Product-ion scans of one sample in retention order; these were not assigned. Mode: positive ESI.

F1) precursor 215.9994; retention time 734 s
{"mz": [87.9771, 91.9054, 103.0405, 123.0803, 148.0576, 173.9887, 175.0338, 208.7551], "RelativeIntensity": [1000, 51, 24, 52, 28, 636, 40, 29]}

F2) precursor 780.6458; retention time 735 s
{"mz": [81.0700, 91.9064, 95.0856, 113.0600, 144.1021, 162.1127, 236.1497, 286.2350, 391.2782, 480.3681, 482.3837, 498.3798, 500.3960, 684.7116, 693.5007, 706.5285, 762.6249], "RelativeIntensity": [22, 33, 24, 32, 123, 34, 866, 22, 22, 125, 103, 246, 240, 22, 83, 33, 1000]}

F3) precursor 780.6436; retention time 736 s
{"mz": [81.0704, 91.9030, 144.1020, 162.1132, 236.1494, 282.1310, 480.3687, 482.3845, 498.3806, 500.3940, 693.4995, 762.6244, 780.6328], "RelativeIntensity": [22, 30, 106, 35, 733, 21, 145, 142, 242, 209, 86, 1000, 100]}

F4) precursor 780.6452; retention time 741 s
{"mz": [95.0857, 144.1022, 162.1122, 236.1495, 282.1302, 359.6720, 455.9890, 480.3681, 482.3846, 498.3790, 500.3946, 516.3835, 693.5002, 762.6251], "RelativeIntensity": [29, 119, 22, 724, 24, 21, 23, 122, 117, 250, 206, 28, 78, 1000]}

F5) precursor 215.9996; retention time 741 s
{"mz": [87.9771, 121.1015, 123.0804, 173.9888, 175.0342], "RelativeIntensity": [1000, 42, 46, 724, 46]}

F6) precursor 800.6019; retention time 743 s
{"mz": [85.0286, 113.0599, 142.1225, 319.2246, 417.2974, 431.2756, 713.5333, 726.5644, 741.5186, 800.6008], "RelativeIntensity": [21, 43, 30, 158, 24, 78, 1000, 55, 28, 212]}

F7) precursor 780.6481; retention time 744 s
{"mz": [95.0857, 113.0595, 144.1022, 236.1497, 480.3670, 482.3869, 498.3797, 500.3956, 530.3965, 550.3681, 579.6129, 636.6411, 642.6501, 693.5015, 757.2147, 762.4868, 762.6251], "RelativeIntensity": [32, 31, 147, 935, 115, 136, 217, 287, 22, 26, 27, 23, 24, 148, 23, 49, 1000]}

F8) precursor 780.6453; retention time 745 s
{"mz": [85.0285, 113.0598, 144.1023, 162.1134, 236.1496, 237.1514, 261.1203, 391.2822, 423.2435, 480.3667, 482.3850, 498.3783, 500.3950, 576.1946, 693.5098, 706.5309, 724.9633, 759.3587, 762.6249], "RelativeIntensity": [32, 27, 125, 23, 755, 22, 21, 20, 24, 144, 163, 249, 201, 25, 167, 31, 23, 22, 1000]}

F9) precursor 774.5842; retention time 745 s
{"mz": [85.0287, 96.9956, 319.2249, 431.2771, 557.2455, 687.5160, 700.5428, 715.5048, 774.5850], "RelativeIntensity": [65, 43, 154, 54, 49, 1000, 77, 52, 250]}

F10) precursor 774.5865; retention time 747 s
{"mz": [121.0611, 159.8882, 246.8709, 269.1786, 275.9675, 319.2244, 418.4082, 431.2758, 544.1335, 687.5172, 700.5443, 774.5916], "RelativeIntensity": [33, 36, 35, 40, 45, 117, 37, 51, 38, 1000, 79, 313]}

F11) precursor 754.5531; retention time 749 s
{"mz": [85.0287, 113.0600, 142.1226, 144.1020, 157.9482, 236.1500, 288.3487, 377.1159, 391.2826, 411.2504, 413.2693, 456.3658, 474.3790, 480.3635, 498.3782, 655.4515, 667.4918, 680.5207, 736.6104, 754.5622], "RelativeIntensity": [41, 78, 36, 36, 27, 253, 24, 24, 44, 24, 25, 37, 61, 26, 99, 21, 1000, 168, 378, 659]}

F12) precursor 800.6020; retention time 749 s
{"mz": [85.0285, 113.0599, 142.1228, 319.2256, 417.2984, 431.2801, 713.5342, 726.5647, 741.5229, 800.6016], "RelativeIntensity": [24, 49, 31, 161, 37, 80, 1000, 55, 23, 226]}

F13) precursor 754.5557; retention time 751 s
{"mz": [85.0285, 113.0595, 142.1226, 144.1018, 236.1494, 389.2678, 391.2820, 411.2473, 413.2652, 474.3743, 480.3678, 498.3791, 667.4914, 680.5226, 736.6077, 754.5603], "RelativeIntensity": [55, 62, 32, 47, 189, 21, 27, 26, 25, 32, 26, 46, 1000, 161, 250, 627]}

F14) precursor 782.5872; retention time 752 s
{"mz": [92.9581, 144.1017, 151.8186, 188.1586, 234.2764, 236.1496, 237.1528, 238.1558, 239.8712, 244.2280, 258.1059, 308.8786, 342.1022, 366.1813, 480.3715, 483.3902, 498.3783, 500.3831, 520.3627, 522.3797, 575.1577, 652.4791, 695.5215, 708.5406, 764.6310, 782.5918], "RelativeIntensity": [32, 168, 32, 34, 33, 844, 94, 40, 36, 38, 34, 41, 36, 43, 89, 39, 115, 40, 42, 56, 38, 39, 250, 44, 351, 1000]}

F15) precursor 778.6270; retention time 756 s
{"mz": [85.0283, 95.0855, 113.0595, 144.1020, 162.1123, 236.1496, 482.3843, 496.3646, 500.3953, 514.3745, 691.4907, 704.5222, 760.6175, 778.6221], "RelativeIntensity": [18, 16, 25, 120, 30, 686, 98, 88, 160, 250, 225, 24, 23, 1000]}

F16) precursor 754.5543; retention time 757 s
{"mz": [85.0286, 113.0598, 142.1228, 144.1025, 236.1494, 389.2656, 391.2812, 411.2510, 413.2668, 456.3710, 474.3798, 480.3680, 498.3793, 667.4914, 680.5220, 695.4871, 736.6093, 754.5585], "RelativeIntensity": [36, 77, 23, 27, 134, 31, 29, 25, 40, 20, 35, 21, 47, 1000, 141, 23, 205, 528]}

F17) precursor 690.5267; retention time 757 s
{"mz": [85.0285, 113.0596, 164.8883, 349.2360, 389.2660, 570.5581, 603.4603, 616.4935, 630.9811, 686.7311, 690.5274], "RelativeIntensity": [37, 54, 22, 30, 27, 23, 1000, 208, 28, 31, 584]}

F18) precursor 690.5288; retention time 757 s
{"mz": [80.9584, 85.0285, 85.9113, 113.0597, 145.0013, 177.2083, 224.0848, 228.2156, 294.9114, 349.2355, 389.2699, 458.3860, 603.4598, 616.4917, 690.5292], "RelativeIntensity": [22, 23, 22, 80, 22, 23, 26, 25, 27, 44, 44, 38, 1000, 231, 656]}

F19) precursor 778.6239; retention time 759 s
{"mz": [81.0699, 95.0854, 113.0595, 144.1021, 162.1124, 236.1496, 482.3841, 496.3640, 500.3948, 514.3741, 691.4905, 704.5278, 760.6095, 778.6213], "RelativeIntensity": [16, 16, 16, 134, 38, 703, 100, 87, 174, 229, 141, 16, 17, 1000]}

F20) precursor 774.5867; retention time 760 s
{"mz": [85.0287, 113.0599, 142.1233, 319.2242, 391.2816, 431.2777, 687.5173, 700.5499, 715.5139, 774.5859], "RelativeIntensity": [24, 40, 21, 144, 28, 66, 1000, 59, 38, 274]}

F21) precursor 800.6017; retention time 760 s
{"mz": [85.0286, 113.0599, 142.1227, 319.2248, 417.2982, 431.2772, 697.5377, 713.5335, 726.5661, 741.5244, 800.6018], "RelativeIntensity": [26, 41, 22, 161, 30, 73, 21, 1000, 61, 31, 248]}

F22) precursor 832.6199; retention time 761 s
{"mz": [87.8872, 129.8362, 135.0300, 144.1018, 191.8359, 236.1493, 244.1044, 297.8481, 304.3592, 375.2101, 402.9496, 520.3545, 530.3853, 600.1504, 745.5543, 832.6128], "RelativeIntensity": [56, 52, 40, 71, 58, 264, 49, 59, 47, 55, 59, 60, 59, 58, 1000, 602]}

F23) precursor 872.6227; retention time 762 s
{"mz": [91.9054, 198.9417, 310.7420, 327.1931, 391.2476, 429.9794, 734.6162, 785.5543, 804.5975, 813.5536, 872.6238], "RelativeIntensity": [79, 39, 46, 90, 123, 40, 52, 1000, 57, 95, 289]}

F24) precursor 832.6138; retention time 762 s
{"mz": [91.9047, 125.9968, 142.1210, 236.1501, 351.2511, 520.3630, 548.3911, 643.4567, 745.5539, 756.5240, 832.6177], "RelativeIntensity": [96, 43, 51, 303, 58, 67, 47, 67, 1000, 45, 498]}

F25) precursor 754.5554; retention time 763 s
{"mz": [85.0287, 113.0599, 142.1229, 144.1019, 236.1497, 389.2672, 391.2819, 411.2500, 413.2665, 474.3794, 498.3796, 667.4915, 680.5233, 736.6090, 754.5588], "RelativeIntensity": [40, 73, 24, 31, 146, 25, 35, 31, 31, 42, 50, 1000, 151, 168, 534]}

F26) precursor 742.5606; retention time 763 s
{"mz": [81.0702, 85.0286, 113.0599, 159.0916, 208.1582, 236.1490, 433.7268, 456.3654, 458.3847, 500.0484, 545.8544, 603.8296, 604.7587, 655.4917, 668.5209, 684.5734, 742.5611], "RelativeIntensity": [24, 38, 56, 28, 28, 48, 26, 28, 188, 30, 27, 29, 28, 1000, 163, 48, 627]}

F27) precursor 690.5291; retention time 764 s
{"mz": [85.0284, 91.9026, 113.0599, 327.2542, 349.2364, 363.2524, 603.4606, 616.4919, 690.5290], "RelativeIntensity": [39, 21, 69, 21, 25, 26, 1000, 211, 565]}

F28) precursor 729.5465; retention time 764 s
{"mz": [85.0285, 113.0597, 363.2495, 364.2570, 641.4731, 642.4796, 655.5082, 670.4746, 729.5469], "RelativeIntensity": [45, 76, 32, 20, 108, 1000, 154, 24, 521]}

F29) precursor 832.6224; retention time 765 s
{"mz": [85.0286, 91.9049, 112.1424, 113.0599, 124.8473, 236.1497, 351.2505, 463.3047, 520.3625, 524.8964, 596.5226, 643.4521, 745.5543, 758.5919, 832.6162], "RelativeIntensity": [42, 68, 39, 73, 39, 215, 72, 44, 67, 55, 45, 65, 1000, 98, 557]}

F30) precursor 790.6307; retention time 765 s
{"mz": [144.1022, 236.1496, 307.8649, 374.8754, 397.7195, 411.0637, 446.3492, 456.3700, 472.3632, 474.3788, 476.3371, 496.3645, 703.5491, 732.5773], "RelativeIntensity": [119, 601, 31, 28, 26, 29, 36, 63, 87, 168, 51, 68, 210, 1000]}

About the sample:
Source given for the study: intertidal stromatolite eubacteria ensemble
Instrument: Q Exactive
Preparation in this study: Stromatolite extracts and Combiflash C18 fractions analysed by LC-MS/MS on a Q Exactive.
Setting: intertidal pool
Dataset: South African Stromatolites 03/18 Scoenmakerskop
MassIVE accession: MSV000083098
